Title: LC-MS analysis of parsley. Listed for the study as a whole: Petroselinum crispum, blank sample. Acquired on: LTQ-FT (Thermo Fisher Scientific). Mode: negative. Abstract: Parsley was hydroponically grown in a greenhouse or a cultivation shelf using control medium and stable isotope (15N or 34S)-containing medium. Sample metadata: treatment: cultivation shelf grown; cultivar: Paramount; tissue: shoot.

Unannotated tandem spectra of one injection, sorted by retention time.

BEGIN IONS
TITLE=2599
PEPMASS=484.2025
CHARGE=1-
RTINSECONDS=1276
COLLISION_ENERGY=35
144.0201 529
339.2377 999
394.3055 21
396.0670 22
437.8306 31
466.1576 66
END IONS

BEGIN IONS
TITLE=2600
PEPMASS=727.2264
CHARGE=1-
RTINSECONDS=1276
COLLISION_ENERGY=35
224.9636 27
387.0829 999
END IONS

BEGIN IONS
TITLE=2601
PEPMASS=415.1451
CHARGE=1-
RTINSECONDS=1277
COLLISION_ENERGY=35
206.9151 217
277.1697 278
295.3036 226
325.3428 430
337.3854 712
339.3377 999
340.3951 170
343.2815 324
369.0120 462
371.1375 224
397.0683 211
END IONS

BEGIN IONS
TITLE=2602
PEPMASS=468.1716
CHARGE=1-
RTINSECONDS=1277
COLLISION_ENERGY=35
198.2164 45
216.8731 45
260.8216 45
278.0358 32
279.0967 31
306.1157 40
320.1139 167
339.2186 999
340.3024 192
348.2445 42
362.1372 70
363.1764 56
381.2190 62
382.9277 110
384.9523 600
422.8919 759
424.7046 62
441.0183 55
END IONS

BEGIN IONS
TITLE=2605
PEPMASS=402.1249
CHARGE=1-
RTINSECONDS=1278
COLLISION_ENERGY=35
233.1991 137
257.0056 99
268.0824 258
269.0159 96
273.1740 260
356.2660 999
368.3465 378
END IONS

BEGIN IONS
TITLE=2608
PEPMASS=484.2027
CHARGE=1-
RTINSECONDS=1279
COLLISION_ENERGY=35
143.9809 564
339.2314 999
396.2112 45
438.0280 23
466.0071 57
END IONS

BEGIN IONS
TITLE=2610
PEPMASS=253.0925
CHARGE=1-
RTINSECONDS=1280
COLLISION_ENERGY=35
207.0534 999
END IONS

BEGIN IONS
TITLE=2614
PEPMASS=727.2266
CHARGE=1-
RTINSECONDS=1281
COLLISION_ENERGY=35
224.9606 31
387.1577 999
END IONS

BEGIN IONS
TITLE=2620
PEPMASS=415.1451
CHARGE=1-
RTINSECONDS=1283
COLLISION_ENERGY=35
292.9017 386
298.3447 122
319.8222 333
325.2496 117
370.9492 999
396.1440 278
END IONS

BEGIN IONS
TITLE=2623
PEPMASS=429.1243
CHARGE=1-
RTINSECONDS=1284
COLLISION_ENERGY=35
296.9619 39
339.1633 999
341.2122 85
383.2261 486
END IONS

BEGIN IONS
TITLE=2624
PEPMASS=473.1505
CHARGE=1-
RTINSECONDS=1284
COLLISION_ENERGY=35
134.0955 114
174.9957 86
218.9326 107
304.1543 133
310.2561 42
340.0732 127
341.1120 170
342.0141 55
352.9948 202
357.3552 313
384.0721 365
385.8789 70
427.0535 75
428.0934 999
451.3954 165
454.1363 162
455.2411 93
456.0949 74
END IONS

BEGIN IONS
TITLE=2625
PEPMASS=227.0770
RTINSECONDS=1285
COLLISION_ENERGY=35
181.1127 999
209.1577 27
END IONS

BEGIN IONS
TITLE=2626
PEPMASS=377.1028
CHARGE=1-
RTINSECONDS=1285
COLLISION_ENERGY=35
215.0485 23
339.1618 999
340.1494 130
341.1667 331
END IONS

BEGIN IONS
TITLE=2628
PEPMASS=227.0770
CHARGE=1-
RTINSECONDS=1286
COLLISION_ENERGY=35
181.0940 999
183.0412 59
209.0630 38
END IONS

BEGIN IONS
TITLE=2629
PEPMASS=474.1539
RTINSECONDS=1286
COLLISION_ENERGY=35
179.2303 138
218.9002 90
243.2771 264
254.1775 59
258.1114 84
265.1920 56
309.2785 295
337.0276 108
358.2543 205
369.0334 108
382.3183 151
384.1710 103
396.1743 290
398.3708 263
427.9727 466
453.1544 999
455.2012 390
456.0697 187
END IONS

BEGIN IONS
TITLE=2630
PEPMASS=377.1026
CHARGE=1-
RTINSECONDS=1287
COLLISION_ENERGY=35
215.0818 26
339.1479 999
340.3379 105
341.1799 312
END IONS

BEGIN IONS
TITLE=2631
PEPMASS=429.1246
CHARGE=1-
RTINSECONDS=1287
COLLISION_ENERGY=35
339.1908 999
341.2622 76
383.2336 525
END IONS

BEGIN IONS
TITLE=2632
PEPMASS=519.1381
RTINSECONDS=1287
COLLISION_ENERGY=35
176.9240 152
252.9993 250
297.9554 328
337.2807 115
383.3023 182
387.2508 416
437.3751 115
454.9879 343
472.9268 999
475.2153 142
488.5457 375
499.4545 651
500.9860 316
END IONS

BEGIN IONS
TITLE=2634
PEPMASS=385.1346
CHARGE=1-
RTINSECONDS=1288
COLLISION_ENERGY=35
339.1718 999
END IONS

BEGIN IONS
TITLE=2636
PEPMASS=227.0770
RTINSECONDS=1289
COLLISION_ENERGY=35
181.0709 999
209.1001 20
END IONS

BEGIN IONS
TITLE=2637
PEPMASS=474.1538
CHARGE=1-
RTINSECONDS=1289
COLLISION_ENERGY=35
142.8496 447
306.1252 289
322.7721 224
339.2124 736
341.1634 900
344.0511 280
347.1123 254
353.2175 280
361.0905 526
384.4394 299
428.1357 785
435.8545 441
437.6733 591
453.3766 466
454.2190 239
455.0616 269
456.3285 728
457.2084 999
END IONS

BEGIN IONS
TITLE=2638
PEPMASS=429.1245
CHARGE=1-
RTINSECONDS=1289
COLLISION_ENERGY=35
297.0266 63
339.1766 999
340.2276 27
341.1215 57
383.1690 619
385.0857 36
END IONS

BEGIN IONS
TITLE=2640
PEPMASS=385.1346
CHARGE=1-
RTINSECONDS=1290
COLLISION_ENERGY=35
339.1884 999
END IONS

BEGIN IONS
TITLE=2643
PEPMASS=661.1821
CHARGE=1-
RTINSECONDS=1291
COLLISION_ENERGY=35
317.0315 20
393.1785 20
411.3939 41
435.1790 31
453.2246 60
471.2691 658
495.2416 43
513.1927 205
525.3301 32
567.3020 94
585.2191 538
601.1945 102
611.2334 43
617.2390 24
619.3632 97
629.2657 999
643.3239 249
END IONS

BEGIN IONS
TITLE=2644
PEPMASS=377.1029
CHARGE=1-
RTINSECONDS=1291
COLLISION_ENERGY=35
214.8943 21
339.1736 999
340.2204 93
341.2743 342
END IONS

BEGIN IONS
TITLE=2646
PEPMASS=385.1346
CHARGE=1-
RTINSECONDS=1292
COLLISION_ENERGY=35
339.1403 999
END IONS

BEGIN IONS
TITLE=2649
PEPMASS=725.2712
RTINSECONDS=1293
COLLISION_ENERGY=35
323.2452 63
383.3224 999
384.0177 74
387.0022 81
496.9429 186
503.2123 223
553.3096 385
577.4819 145
597.0728 187
704.5358 790
705.4283 879
END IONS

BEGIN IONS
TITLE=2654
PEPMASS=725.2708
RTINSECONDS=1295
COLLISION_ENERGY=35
353.2291 72
383.2628 999
385.1975 423
387.0534 51
476.3840 140
515.3157 38
563.1957 51
660.9033 48
705.2503 669
707.2159 278
END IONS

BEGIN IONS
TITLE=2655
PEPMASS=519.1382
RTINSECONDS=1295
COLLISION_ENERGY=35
339.4114 218
363.2354 365
382.9837 162
387.1465 95
422.9898 320
424.6659 151
435.2812 334
473.1876 448
474.5259 882
475.2784 180
501.2043 999
END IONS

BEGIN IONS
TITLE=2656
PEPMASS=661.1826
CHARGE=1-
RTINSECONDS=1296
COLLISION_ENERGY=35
317.0938 23
411.3255 37
435.1816 23
453.1351 60
471.1986 614
495.1968 37
507.1912 20
513.2614 127
525.3122 28
567.2115 117
569.2840 20
585.2790 357
601.2752 101
611.2798 34
619.3259 69
629.2210 999
643.3372 301
END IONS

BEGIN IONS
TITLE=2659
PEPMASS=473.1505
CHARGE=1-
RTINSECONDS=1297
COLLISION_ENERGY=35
133.0679 606
264.8000 103
339.3638 224
341.3300 87
341.9453 58
359.3115 46
381.1893 51
383.1165 62
385.0034 37
387.2776 79
389.1369 234
401.1850 115
413.0482 103
425.2196 108
427.1276 999
429.3770 130
453.2585 609
455.2020 948
END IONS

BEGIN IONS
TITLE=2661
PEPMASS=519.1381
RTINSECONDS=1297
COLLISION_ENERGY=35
252.9776 170
269.0302 183
356.4265 312
386.8425 436
388.1807 112
399.3214 455
429.3533 999
437.1932 340
472.9770 140
483.0345 888
499.2587 215
500.5717 116
END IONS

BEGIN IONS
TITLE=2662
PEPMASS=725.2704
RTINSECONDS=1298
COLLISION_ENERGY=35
341.2010 155
367.3536 372
382.2146 58
383.3104 598
384.3463 110
385.3323 70
475.1545 156
517.2846 171
551.2634 133
605.2061 132
623.0980 200
653.0771 73
679.0583 98
704.5665 707
705.4063 999
END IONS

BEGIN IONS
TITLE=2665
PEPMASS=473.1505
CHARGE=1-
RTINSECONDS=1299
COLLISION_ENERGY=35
133.1388 291
269.0907 46
270.1443 38
319.2276 43
341.1140 58
377.3910 71
383.2440 232
387.1943 111
389.1147 204
401.1707 76
413.1163 40
425.2071 50
426.6974 73
427.3401 250
428.9259 82
437.1656 48
453.0363 143
455.2131 999
END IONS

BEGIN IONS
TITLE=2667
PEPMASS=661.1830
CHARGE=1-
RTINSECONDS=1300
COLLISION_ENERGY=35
358.8742 23
411.2971 60
429.2618 20
435.1810 30
453.1886 83
471.2172 597
495.2929 31
513.2207 188
535.1863 32
567.3270 153
585.2870 430
601.4429 69
611.3700 31
617.2365 23
619.2306 73
629.3255 999
643.2507 225
END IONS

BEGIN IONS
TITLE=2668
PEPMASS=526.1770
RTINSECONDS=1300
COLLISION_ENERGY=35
336.0734 49
340.3229 28
394.0443 594
436.1526 20
449.9913 32
480.1458 54
482.1096 999
END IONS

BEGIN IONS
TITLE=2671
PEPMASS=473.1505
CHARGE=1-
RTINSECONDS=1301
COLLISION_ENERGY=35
133.0174 381
216.9892 232
243.2173 189
310.0666 114
337.3293 83
340.1785 88
341.2287 634
342.0480 63
343.0236 88
359.3016 103
383.1244 308
384.7380 129
387.1799 115
389.2679 156
427.2252 481
437.4153 108
453.1062 495
455.0597 999
END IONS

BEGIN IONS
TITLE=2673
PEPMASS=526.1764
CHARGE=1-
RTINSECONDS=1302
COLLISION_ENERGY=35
336.2497 28
372.9207 31
376.0579 34
391.8161 30
394.1182 805
428.2917 21
435.3054 31
450.0784 28
464.2731 28
482.0684 999
END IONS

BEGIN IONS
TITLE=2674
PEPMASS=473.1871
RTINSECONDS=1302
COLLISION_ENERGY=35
133.0210 626
259.1161 38
274.0773 42
292.0631 143
341.2496 61
342.2416 90
381.2191 49
383.3195 124
384.9571 66
387.0641 144
411.1318 60
427.0888 371
430.7576 75
436.9972 64
443.1463 141
453.1331 186
455.1525 999
455.8727 115
END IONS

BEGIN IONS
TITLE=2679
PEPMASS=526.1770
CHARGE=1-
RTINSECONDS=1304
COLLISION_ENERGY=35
184.9199 51
306.8991 23
320.0396 31
339.3652 31
392.1413 25
394.0770 811
411.2300 25
450.0858 63
482.0379 999
END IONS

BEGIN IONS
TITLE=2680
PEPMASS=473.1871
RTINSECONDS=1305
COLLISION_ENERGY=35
133.0102 884
161.2049 46
165.8191 48
225.0753 56
323.3768 48
326.3488 37
339.1277 79
340.2647 50
343.3297 236
366.9849 120
383.2458 79
389.1840 101
399.3057 20
427.1335 285
446.0692 41
453.1175 506
454.0598 30
455.2758 999
END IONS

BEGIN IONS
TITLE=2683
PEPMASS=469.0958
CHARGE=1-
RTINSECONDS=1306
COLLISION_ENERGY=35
339.2241 209
385.1328 724
422.9424 999
425.0699 36
END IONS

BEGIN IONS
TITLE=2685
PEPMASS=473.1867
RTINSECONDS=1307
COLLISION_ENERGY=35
133.0376 727
242.8774 113
319.2459 88
339.3033 580
340.1071 42
343.3763 159
356.2946 104
383.3200 137
384.3657 29
386.8863 235
389.1031 148
402.2701 256
427.1666 733
428.4374 175
429.3311 123
431.4952 68
453.2918 999
455.2157 755
END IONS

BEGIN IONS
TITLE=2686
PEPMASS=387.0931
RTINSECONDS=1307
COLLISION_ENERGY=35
153.0125 107
197.0735 44
225.0793 144
267.0892 51
339.1550 76
340.1723 308
341.1810 999
END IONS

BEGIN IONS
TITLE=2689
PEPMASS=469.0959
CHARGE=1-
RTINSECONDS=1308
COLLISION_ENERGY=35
339.1494 183
385.0823 879
407.4984 22
423.0011 999
END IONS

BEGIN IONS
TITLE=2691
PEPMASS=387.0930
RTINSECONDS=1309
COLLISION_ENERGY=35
152.9545 74
197.0587 28
225.1228 68
267.0956 36
339.1389 99
340.2795 537
341.1789 999
END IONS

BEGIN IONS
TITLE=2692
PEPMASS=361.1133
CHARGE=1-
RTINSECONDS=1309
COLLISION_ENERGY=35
106.9969 30
135.0798 270
146.9881 57
152.9136 831
160.9408 57
187.1416 23
201.2192 29
237.2596 39
255.2907 23
268.9418 134
277.0548 27
288.2358 27
297.0677 44
301.0492 22
314.9097 999
316.9529 31
333.2529 43
343.2259 93
END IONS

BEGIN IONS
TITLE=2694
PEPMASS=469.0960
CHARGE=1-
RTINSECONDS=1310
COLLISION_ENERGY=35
332.2083 22
335.2598 28
339.2164 252
383.1428 21
385.0061 969
394.2500 25
422.9240 999
424.9852 50
END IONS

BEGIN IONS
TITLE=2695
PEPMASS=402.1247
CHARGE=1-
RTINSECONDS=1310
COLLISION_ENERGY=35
197.9316 50
247.1036 95
269.2016 135
272.0233 90
306.2437 345
342.1309 214
355.9918 999
358.2741 356
371.3402 141
384.2499 774
END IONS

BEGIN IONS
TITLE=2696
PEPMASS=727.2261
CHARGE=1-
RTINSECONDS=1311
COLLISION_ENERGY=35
225.0939 37
387.0815 999
END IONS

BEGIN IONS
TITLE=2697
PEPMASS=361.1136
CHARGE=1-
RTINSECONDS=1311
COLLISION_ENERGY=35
135.0802 77
153.0145 437
190.8319 45
207.0410 56
236.8745 26
294.8983 22
299.0109 21
314.9807 999
317.1570 27
325.3085 42
342.9931 96
END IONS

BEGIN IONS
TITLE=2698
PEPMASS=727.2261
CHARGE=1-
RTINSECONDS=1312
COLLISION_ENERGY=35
225.0142 29
266.8681 35
387.1516 999
388.0645 373
596.2230 31
END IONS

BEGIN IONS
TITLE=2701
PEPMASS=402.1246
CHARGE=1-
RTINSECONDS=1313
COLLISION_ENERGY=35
136.9449 76
206.0746 124
242.1409 87
269.0103 211
314.1270 57
330.1989 93
356.0990 999
370.1623 100
384.1053 229
END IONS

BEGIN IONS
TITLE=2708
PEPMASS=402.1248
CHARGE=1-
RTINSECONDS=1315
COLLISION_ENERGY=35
227.2184 434
261.2664 507
284.0299 166
309.9653 416
317.7892 210
325.7596 924
356.0105 999
357.3510 254
384.2870 345
END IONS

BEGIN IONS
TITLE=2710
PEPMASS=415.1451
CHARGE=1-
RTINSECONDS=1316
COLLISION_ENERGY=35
191.1749 41
263.1413 63
323.2515 65
326.9738 46
339.2475 445
343.1142 79
354.9826 63
369.2095 999
378.6873 101
END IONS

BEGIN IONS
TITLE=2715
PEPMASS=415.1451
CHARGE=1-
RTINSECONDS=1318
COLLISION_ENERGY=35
323.1879 35
330.7845 77
339.2892 257
343.3490 114
369.3191 999
397.3623 40
END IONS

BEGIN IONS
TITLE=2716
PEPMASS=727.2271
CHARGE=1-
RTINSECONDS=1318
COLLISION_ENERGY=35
267.0156 22
387.1453 999
END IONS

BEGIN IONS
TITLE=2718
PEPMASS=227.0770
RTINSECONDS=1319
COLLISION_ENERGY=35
180.9913 999
END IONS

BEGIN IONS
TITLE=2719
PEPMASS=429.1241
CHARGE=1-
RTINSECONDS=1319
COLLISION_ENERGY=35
297.0628 115
339.2294 999
340.0652 51
341.1693 128
383.1812 876
385.1934 31
411.3266 36
END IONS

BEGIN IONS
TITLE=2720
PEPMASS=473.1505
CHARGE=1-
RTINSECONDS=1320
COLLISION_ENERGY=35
133.1309 191
133.8314 216
216.7589 132
226.0319 114
310.0464 148
330.1553 217
331.0567 187
383.4442 156
384.1378 98
386.1680 106
388.2308 448
389.9110 110
426.9500 242
428.2326 226
429.2070 116
455.4165 98
456.3762 999
457.3554 59
END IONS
